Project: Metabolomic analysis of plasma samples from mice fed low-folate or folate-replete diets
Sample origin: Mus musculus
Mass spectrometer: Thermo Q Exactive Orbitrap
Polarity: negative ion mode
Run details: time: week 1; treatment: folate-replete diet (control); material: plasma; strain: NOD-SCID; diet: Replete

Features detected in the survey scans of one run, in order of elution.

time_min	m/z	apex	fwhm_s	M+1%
5.71	336.899	3.0e5	18	-
5.71	89.048	2.6e5	8	-
5.71	89.031	2.2e5	15	-
5.71	347.957	2.1e5	16	-
5.71	190.051	1.9e5	20	-
5.71	206.047	1.3e5	57	-
5.71	426.931	1.3e5	8	-
5.71	444.941	1.3e5	13	-
5.71	258.079	1.1e5	8	-
5.71	236.106	9.8e4	111	-
5.73	89.032	3.6e5	12	-
5.73	283.164	3.0e5	15	-
5.73	136.101	2.7e5	15	-
5.73	89.001	2.7e5	12	-
5.73	89.043	2.6e5	9	-
5.73	290.983	2.4e5	15	-
5.73	291.090	2.0e5	13	-
5.73	365.967	1.9e5	19	-
5.73	131.085	1.7e5	9	-
5.73	186.037	1.6e5	6	-
5.73	873.608	1.1e5	17	-
5.73	298.914	1.1e5	7	-
5.73	290.182	6.9e4	16	-
5.75	89.014	3.9e5	8	-
5.75	89.030	3.3e5	15	-
5.75	261.079	3.2e5	20	-
5.75	90.031	2.7e5	5	-
5.75	825.737	2.4e5	16	80
5.75	227.794	2.4e5	14	-
5.75	387.078	1.2e5	14	-
5.75	130.126	1.1e5	20	-
5.75	223.040	9.9e4	16	-
5.75	187.867	9.3e4	40	-
5.77	272.973	4.1e5	19	-
5.77	177.958	3.4e5	16	-
5.77	192.002	2.9e5	17	-
5.77	298.990	2.9e5	7	-
5.77	89.019	2.6e5	17	-
5.77	203.869	2.5e5	130	-
5.77	89.006	2.4e5	12	-
5.77	87.045	2.0e5	139	-
5.77	226.969	1.4e5	16	-
5.77	300.113	1.2e5	14	-
5.77	381.204	1.1e5	9	-
5.77	172.018	9.2e4	18	-
5.79	71.014	2.8e5	17	-
5.79	179.956	2.3e5	13	-
5.79	117.056	1.6e5	17	-
5.79	257.925	1.2e5	33	-
5.79	298.761	1.1e5	14	-
5.79	360.124	9.7e4	14	-
5.79	161.046	6.6e4	20	-
5.81	186.975	2.6e5	16	-
5.81	301.057	1.7e5	14	-
5.83	341.176	1.0e5	9	-
5.85	187.109	3.1e5	15	-
5.85	114.024	3.0e5	20	-
5.85	285.800	2.0e5	115	-
5.85	211.009	1.2e5	20	-
5.85	925.716	1.2e5	15	-
5.85	186.972	1.2e5	15	-
5.85	233.084	7.9e4	10	-
5.85	170.119	5.3e4	7	-
5.85	154.088	4.9e4	41	-
5.86	292.767	3.5e5	31	-
5.86	207.830	3.1e5	42	-
5.86	168.050	2.5e5	385	-
5.86	123.057	1.5e5	145	-
5.86	270.102	7.5e4	15	-
5.86	146.046	7.2e4	17	-
5.86	186.113	6.9e4	16	-
5.88	107.934	3.0e5	226	-
5.88	205.867	2.0e5	121	-
5.88	283.802	1.8e5	95	-
5.88	133.032	1.5e5	16	-
5.90	200.062	2.6e5	15	-
5.90	100.986	9.8e4	266	-
5.90	287.798	9.4e4	47	-
5.92	151.040	2.9e5	16	-
5.92	107.050	9.6e4	9	-
5.92	202.061	7.7e4	6	-
5.92	79.957	5.1e4	9	-
5.94	243.018	1.7e5	21	-
5.94	200.105	9.8e4	10	-
5.94	826.741	9.1e4	8	-
5.94	247.063	7.4e4	13	-
5.94	264.161	6.7e4	171	-
5.94	357.179	6.7e4	27	-
5.96	73.030	2.6e5	17	-
5.96	104.044	1.1e5	16	-
5.96	233.155	9.7e4	76	-
5.96	194.046	8.3e4	16	-
5.96	184.098	7.9e4	15	-
5.96	74.991	6.2e4	167	-
5.96	310.734	5.0e4	5	-
5.96	377.143	4.9e4	18	-
5.96	169.124	3.9e4	8	-
5.96	381.700	3.9e4	23	-
5.96	816.544	3.8e4	35	-
5.98	163.882	4.7e4	9	-
5.98	336.073	4.4e4	13	-
6.00	159.887	2.4e5	14	-
6.00	150.921	1.3e5	15	-
6.00	186.906	7.9e4	7	-
6.00	763.566	7.6e4	97	-
6.00	185.155	4.9e4	89	-
6.00	698.490	3.8e4	8	-
6.02	235.954	2.4e5	14	-
6.02	146.966	2.3e5	8	-
6.02	313.931	1.6e5	12	22
6.02	273.076	1.3e5	7	-
6.02	161.885	1.2e5	14	-
6.02	215.065	7.5e4	9	-
6.02	152.919	6.8e4	11	-
6.02	245.039	5.1e4	8	-
6.02	250.818	4.6e4	11	-
6.04	822.582	5.6e4	53	-
6.06	444.200	6.8e4	13	-
6.06	324.073	5.6e4	18	-
6.06	248.820	4.4e4	9	-
6.08	248.060	9.3e4	20	-
6.08	209.828	4.4e4	21	-
6.10	130.128	6.0e4	8	-
6.10	283.164	4.9e4	15	-
6.10	130.049	4.7e4	14	-
6.10	259.921	4.3e4	20	-
6.12	130.092	8.5e4	15	-
6.12	235.040	7.4e4	13	-
6.12	219.078	7.3e4	19	-
6.12	130.081	7.2e4	18	-
6.12	131.085	6.5e4	16	-
6.12	157.013	4.0e4	15	-
6.12	671.468	4.0e4	20	-
6.12	764.569	3.9e4	29	-
6.14	152.003	3.8e5	18	-
6.14	130.082	1.5e5	12	-
6.14	130.083	1.4e5	14	-
6.14	334.027	9.1e4	8	-
6.14	239.060	8.1e4	19	-
6.14	154.062	6.9e4	18	-
6.14	699.500	4.5e4	67	-
6.16	116.035	1.8e5	15	-
6.16	136.101	1.5e5	16	-
6.16	130.093	1.3e5	16	-
6.16	304.053	1.2e5	8	-
6.16	122.073	1.0e5	14	-
6.16	181.037	8.1e4	14	-
6.16	406.135	7.2e4	9	-
6.16	130.048	6.6e4	9	-
6.16	166.062	6.3e4	20	-
6.16	535.155	4.6e4	12	-
6.16	329.049	4.4e4	13	-
6.18	116.072	3.9e5	14	6
6.18	289.056	2.6e5	15	-
6.18	198.865	2.0e5	161	-
6.18	478.162	1.1e5	15	-
6.18	330.070	6.8e4	15	-
6.18	130.931	6.7e4	41	-
6.18	130.094	5.0e4	16	-
6.18	114.020	4.2e4	18	-
6.20	178.072	1.5e5	13	-
6.20	293.972	3.8e4	13	-
6.21	268.071	7.4e4	13	-
6.23	173.009	1.9e5	26	-
6.23	169.018	1.2e5	13	-
6.23	230.115	1.0e5	20	-
6.25	163.062	2.8e5	19	-
6.25	182.083	3.7e4	9	-
6.27	206.972	6.0e4	12	-
6.27	418.099	5.9e4	9	-
6.27	610.228	4.3e4	7	-
6.27	110.072	4.0e4	20	-
6.27	224.093	3.8e4	18	-
6.29	449.025	1.2e5	19	26
6.29	165.092	1.1e5	133	-
6.29	217.053	6.8e4	11	-
6.29	342.168	4.1e4	36	-
6.29	96.985	4.1e4	21	-
6.31	161.046	1.7e5	27	-
6.31	197.076	1.2e5	14	22
6.31	374.116	1.0e5	22	-
6.31	493.146	9.9e4	12	-
6.31	94.982	7.3e4	21	-
6.31	348.023	6.2e4	15	-
6.31	697.485	5.2e4	56	-
6.31	425.113	5.1e4	12	-
6.31	128.072	4.8e4	35	-
6.33	217.083	1.7e5	16	-
6.33	320.162	1.4e5	11	-
6.33	150.017	1.3e5	19	-
6.33	396.117	1.2e5	11	-
6.33	243.135	7.6e4	23	-
6.33	332.027	7.5e4	19	-
6.33	218.966	6.6e4	15	-
6.33	297.769	6.6e4	13	-
6.33	361.968	6.1e4	19	-
6.33	318.997	5.6e4	14	-
6.33	74.025	4.7e4	29	-
6.33	315.735	3.8e4	14	-
6.33	376.090	3.8e4	17	-
6.35	289.141	2.3e5	18	-
6.35	215.838	1.8e5	10	-
6.35	300.987	1.6e5	12	-
6.35	223.009	1.2e5	14	-
6.35	279.060	1.1e5	14	-
6.35	295.770	8.8e4	14	-
6.35	129.033	8.2e4	15	-
6.35	100.041	6.7e4	23	-
6.35	236.060	5.7e4	15	-
6.35	225.088	5.5e4	18	-
6.35	299.990	5.0e4	14	-
6.35	386.183	4.9e4	19	-
6.35	151.007	4.7e4	14	-
6.35	133.051	4.6e4	13	-
6.35	342.136	4.3e4	140	-
6.35	239.112	4.1e4	45	-
6.35	239.093	4.0e4	111	-
6.35	313.737	3.9e4	7	-
6.35	448.029	3.8e4	16	-
6.37	136.863	3.9e5	85	-
6.37	126.905	1.8e5	9	-
6.37	224.804	1.2e5	9	-
6.37	883.540	9.1e4	30	71
6.37	176.057	7.8e4	17	-
6.37	138.860	7.6e4	88	-
6.37	217.836	6.8e4	13	-
6.37	257.078	6.8e4	12	-
6.37	182.050	6.0e4	17	-
6.37	299.069	5.9e4	12	-
6.37	125.036	4.2e4	40	-
6.37	222.013	3.9e4	9	-
6.37	311.114	3.9e4	39	-
6.37	131.010	3.9e4	6	-
6.39	226.802	1.0e5	9	-
6.39	225.934	7.7e4	17	-
6.39	130.066	7.2e4	18	-
6.39	337.899	5.1e4	23	-
6.39	227.932	4.6e4	16	-
6.39	172.993	4.6e4	74	-
6.39	461.161	4.5e4	30	-
6.39	238.948	4.3e4	10	-
6.39	235.073	4.0e4	15	-
6.39	327.998	3.9e4	12	-
6.39	236.977	3.9e4	14	-
6.39	435.142	3.8e4	10	-
6.41	437.015	1.5e5	18	-
6.41	218.046	1.4e5	13	-
6.41	216.968	1.3e5	18	-
6.41	128.030	1.3e5	15	-
6.41	153.054	1.0e5	14	-
6.41	236.106	8.8e4	142	-
6.41	156.054	8.7e4	15	-
6.41	292.016	7.2e4	18	-
6.41	310.903	5.5e4	23	-
6.41	236.950	5.3e4	12	-
6.41	226.109	5.0e4	26	-
6.41	988.681	4.8e4	22	74
6.41	961.654	4.4e4	12	89
6.41	173.082	4.0e4	22	-
6.41	411.128	3.8e4	16	-
6.43	204.081	3.0e5	15	-
6.43	445.129	2.5e5	13	-
6.43	818.257	1.7e5	13	66
6.43	857.525	1.3e5	32	40
6.43	320.063	1.3e5	16	-
6.43	339.124	1.3e5	15	-
6.43	403.045	1.2e5	14	-
6.43	253.020	1.2e5	19	-
6.43	355.111	1.1e5	12	-
6.43	265.094	1.0e5	14	-
6.43	633.235	9.1e4	8	46
6.43	580.181	7.6e4	15	-
6.43	385.034	7.6e4	14	-
6.43	615.173	7.5e4	13	56
6.43	109.041	5.8e4	59	-
6.43	370.082	5.6e4	10	-
6.43	881.303	5.3e4	9	-
6.43	156.103	5.1e4	12	-
6.43	306.077	5.0e4	23	-
6.43	212.003	4.4e4	13	-
6.43	283.069	3.9e4	12	-
6.43	281.151	3.9e4	145	-
6.45	142.066	4.5e5	16	9
6.45	655.229	2.4e5	12	30
6.45	336.899	2.2e5	29	-
6.45	159.093	2.1e5	15	-
6.45	330.997	2.0e5	21	-
6.45	360.124	1.3e5	28	-
6.45	162.078	9.3e4	15	-
6.45	294.180	9.0e4	149	-
6.45	186.056	8.0e4	15	-
6.45	466.308	7.0e4	55	-
6.45	671.203	6.3e4	14	-
6.45	150.049	6.2e4	10	-
6.45	596.123	5.3e4	18	-
6.45	419.012	5.3e4	41	-
6.45	481.022	5.1e4	15	-
6.45	280.086	5.1e4	13	-
6.45	121.041	4.7e4	22	-
6.45	324.073	4.5e4	16	-
6.45	469.095	4.4e4	7	-
6.45	380.906	4.1e4	22	-
6.45	196.062	3.8e4	13	-
6.47	232.925	4.3e5	25	-
6.47	203.075	3.1e5	18	-
6.47	140.987	2.8e5	10	-
6.47	310.097	2.0e5	16	-
6.47	640.245	1.8e5	14	44
6.47	142.999	1.7e5	19	-
6.47	203.070	1.3e5	15	-
6.47	276.932	1.0e5	25	-
6.47	220.147	8.0e4	163	-
6.47	960.651	7.0e4	19	-
6.47	335.903	6.6e4	15	-
6.47	396.866	6.0e4	25	-
6.47	861.555	5.1e4	33	-
6.47	859.539	5.0e4	19	-
6.47	157.077	4.9e4	19	-
6.47	438.017	4.8e4	12	-
6.47	277.145	4.6e4	129	-
6.47	866.320	4.5e4	14	-
6.47	984.650	4.3e4	11	-
6.47	311.169	4.3e4	30	-
6.47	308.015	4.0e4	21	-
6.49	455.026	1.7e5	16	35
6.49	379.978	1.2e5	21	-
6.49	302.052	1.2e5	18	-
6.49	292.892	1.1e5	19	-
6.49	310.130	9.0e4	128	-
6.49	408.975	7.3e4	19	-
6.49	446.133	6.3e4	14	-
6.49	496.123	5.4e4	23	-
6.49	156.067	5.1e4	63	-
6.49	234.922	4.5e4	27	-
6.51	203.158	1.1e5	9	-
6.51	201.114	8.1e4	22	-
6.51	330.001	5.4e4	22	-
6.51	386.183	5.3e4	6	-
6.51	242.104	4.4e4	25	-
6.51	296.115	3.8e4	39	-
6.53	243.018	3.3e5	13	7
6.53	253.050	1.3e5	13	-
6.53	451.137	1.1e5	20	39
6.53	888.573	9.1e4	29	35
6.53	484.994	5.5e4	26	-
6.53	208.935	4.8e4	39	-
6.53	259.921	4.7e4	26	-
6.53	137.025	4.5e4	15	-
6.55	328.023	1.1e5	30	-
6.55	233.925	7.4e4	29	-
6.55	385.696	7.2e4	35	-
6.55	316.111	5.9e4	18	-
6.55	372.972	4.5e4	25	-
6.55	301.141	3.8e4	15	-
6.57	322.010	2.6e5	32	-
6.57	495.120	2.2e5	23	-
6.57	241.039	1.4e5	33	-
6.57	392.127	1.0e5	21	-
6.58	348.088	1.8e5	22	16
6.58	265.057	1.6e5	29	-
6.58	182.013	1.2e5	13	-
6.58	249.150	4.6e4	170	-
6.58	868.838	4.1e4	8	-
6.58	238.987	4.1e4	15	-
6.60	411.090	5.3e4	28	-
6.60	414.109	3.8e4	15	-
6.62	229.156	8.9e4	20	-
6.62	240.891	6.9e4	11	-
6.62	298.914	5.5e4	15	-
6.62	331.029	4.5e4	20	-
6.62	639.272	4.5e4	20	-
6.62	446.169	4.2e4	11	-
6.64	159.030	6.2e4	14	-
6.64	280.903	4.4e4	14	-
6.64	424.174	4.3e4	11	-
6.64	121.051	3.9e4	11	-
6.64	242.888	3.9e4	9	-
6.66	142.051	7.1e4	19	-
6.66	218.829	4.4e4	42	-
6.66	82.030	4.2e4	18	-
6.66	361.039	3.9e4	12	-
6.66	142.992	3.9e4	9	-
6.66	224.093	3.8e4	68	-
6.68	126.020	2.0e5	13	-
6.68	303.234	6.4e4	167	-
6.68	170.083	4.7e4	136	-
6.68	194.057	4.0e4	13	-
6.70	242.079	5.1e5	13	11
6.70	144.030	3.3e5	13	-
6.70	185.057	6.0e4	22	-
6.70	127.051	4.8e4	13	-
6.70	320.173	4.2e4	22	-
6.70	169.062	4.1e4	16	-
6.72	180.053	9.6e4	12	-
6.72	340.104	6.3e4	18	-
6.72	192.034	4.5e4	9	-
6.72	325.185	4.1e4	45	-
6.74	249.008	3.6e5	14	13
6.74	296.763	2.8e5	49	-
6.74	312.732	7.1e4	46	-
